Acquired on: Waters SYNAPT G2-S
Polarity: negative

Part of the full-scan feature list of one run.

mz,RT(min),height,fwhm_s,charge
290.883,14.69,2.1e2,10,-
391.843,14.69,1.9e2,31,-
241.903,14.70,2.3e2,7,-
424.811,14.70,2.0e2,9,-
359.866,14.72,2.3e2,28,-
285.907,14.74,2.9e2,9,-
146.932,14.74,2.2e2,9,-
446.159,14.74,1.6e2,10,-
339.199,14.74,1.4e2,13,-
167.918,14.75,2.9e2,12,-
335.888,14.75,2.6e2,5,-
424.817,14.75,2.4e2,7,-
217.860,14.75,2.4e2,12,-
118.967,14.75,2.0e2,7,-
261.847,14.75,1.8e2,19,-
294.884,14.75,1.7e2,11,-
350.856,14.75,1.2e2,8,-
241.885,14.77,1.4e2,11,-
492.804,14.77,1.1e2,13,-
173.870,14.79,1.9e2,12,-
258.915,14.79,1.5e2,14,-
231.870,14.79,7.6e1,10,-
233.931,14.81,1.9e2,9,-
311.832,14.81,1.5e2,23,-
491.803,14.81,1.3e2,10,-
180.914,14.82,2.2e2,8,-
324.857,14.82,1.1e2,8,-
407.846,14.85,2.1e2,12,-
311.167,14.85,1.6e2,8,-
446.901,14.85,9.3e1,6,-
294.829,14.87,1.2e2,8,-
